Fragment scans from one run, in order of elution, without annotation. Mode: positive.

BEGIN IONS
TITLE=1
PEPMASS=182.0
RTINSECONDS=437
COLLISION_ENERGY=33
133.0 50
134.0 100
135.0 39
136.0 6
163.2 12
163.9 27
164.9 4
END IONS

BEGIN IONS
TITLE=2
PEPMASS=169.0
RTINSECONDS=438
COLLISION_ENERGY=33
122.1 4
123.0 4
140.2 13
140.9 100
149.9 11
151.0 27
152.1 9
END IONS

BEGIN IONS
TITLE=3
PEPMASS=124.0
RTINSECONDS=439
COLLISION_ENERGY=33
67.8 6
106.8 100
123.9 64
END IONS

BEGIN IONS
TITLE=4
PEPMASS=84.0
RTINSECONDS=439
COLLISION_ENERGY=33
83.9 100
END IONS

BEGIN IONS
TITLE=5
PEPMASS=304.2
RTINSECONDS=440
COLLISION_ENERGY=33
199.0 15
286.9 100
END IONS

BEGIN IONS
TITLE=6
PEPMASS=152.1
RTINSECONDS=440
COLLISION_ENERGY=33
123.0 79
124.0 14
132.9 11
133.8 12
134.9 100
152.0 13
END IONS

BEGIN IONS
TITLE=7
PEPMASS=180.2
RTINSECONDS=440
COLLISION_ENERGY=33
132.1 10
133.0 77
134.1 100
135.0 22
161.2 9
162.1 17
163.0 58
END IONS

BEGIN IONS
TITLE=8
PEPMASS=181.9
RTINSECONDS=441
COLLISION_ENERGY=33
133.1 56
134.0 100
135.0 40
136.0 6
163.2 11
163.9 29
END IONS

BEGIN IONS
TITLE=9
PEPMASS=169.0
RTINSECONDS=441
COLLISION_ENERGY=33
122.0 4
140.0 9
141.0 100
150.0 11
151.0 26
152.0 9
END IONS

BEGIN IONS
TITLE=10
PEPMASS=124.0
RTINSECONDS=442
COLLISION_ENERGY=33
67.8 7
106.8 100
124.0 68
END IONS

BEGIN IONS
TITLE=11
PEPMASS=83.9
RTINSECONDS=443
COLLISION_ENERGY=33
55.0 1
83.8 100
END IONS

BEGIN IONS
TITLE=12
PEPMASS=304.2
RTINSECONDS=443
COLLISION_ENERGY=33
199.1 18
286.1 13
286.9 100
END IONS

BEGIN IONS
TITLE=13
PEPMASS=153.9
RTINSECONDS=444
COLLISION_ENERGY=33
125.0 6
135.1 19
135.8 100
END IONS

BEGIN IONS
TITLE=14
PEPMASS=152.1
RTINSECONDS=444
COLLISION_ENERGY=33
123.0 92
124.0 19
125.1 5
133.0 12
133.8 15
134.9 100
152.1 13
END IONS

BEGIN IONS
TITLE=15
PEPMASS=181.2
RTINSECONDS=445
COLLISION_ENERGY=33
133.0 59
134.0 100
135.1 32
136.1 5
162.1 6
163.1 25
164.0 4
END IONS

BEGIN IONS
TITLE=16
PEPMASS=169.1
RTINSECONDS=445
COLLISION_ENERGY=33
121.9 4
140.1 10
141.1 100
149.8 8
151.1 27
152.0 7
END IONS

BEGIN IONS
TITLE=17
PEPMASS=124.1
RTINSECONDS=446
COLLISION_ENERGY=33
67.9 8
106.0 4
106.9 100
123.9 79
END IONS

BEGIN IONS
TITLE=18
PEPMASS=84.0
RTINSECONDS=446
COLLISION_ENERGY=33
83.9 100
END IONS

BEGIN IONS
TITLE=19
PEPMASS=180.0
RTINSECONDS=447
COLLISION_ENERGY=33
123.0 7
131.8 16
133.0 82
134.0 87
134.9 27
151.1 7
152.2 6
161.0 17
161.9 30
163.0 100
END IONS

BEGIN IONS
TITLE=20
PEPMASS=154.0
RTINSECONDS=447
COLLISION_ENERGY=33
124.9 6
135.1 16
135.9 100
END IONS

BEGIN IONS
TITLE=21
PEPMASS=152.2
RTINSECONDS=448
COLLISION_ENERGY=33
122.9 91
124.0 15
125.0 5
132.9 11
134.0 14
134.9 100
152.0 13
END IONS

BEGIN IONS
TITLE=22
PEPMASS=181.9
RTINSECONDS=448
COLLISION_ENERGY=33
132.9 48
134.0 100
134.9 40
135.9 6
163.1 11
163.8 28
END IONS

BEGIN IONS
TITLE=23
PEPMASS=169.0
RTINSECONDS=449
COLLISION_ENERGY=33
122.0 5
140.0 7
141.0 100
149.9 9
151.0 24
152.0 7
END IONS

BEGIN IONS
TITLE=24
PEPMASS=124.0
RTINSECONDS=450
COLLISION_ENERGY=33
67.8 7
106.9 100
124.0 72
END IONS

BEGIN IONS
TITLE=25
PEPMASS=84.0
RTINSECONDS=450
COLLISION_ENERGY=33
83.9 100
END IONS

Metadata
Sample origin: Nicotiana tabacum
This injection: strain: White Burley; method: LC-MS positive ion mode, Thermo LTQ; material: leaf
Dataset: M-CMV infected Nicotiana tabacum
Repository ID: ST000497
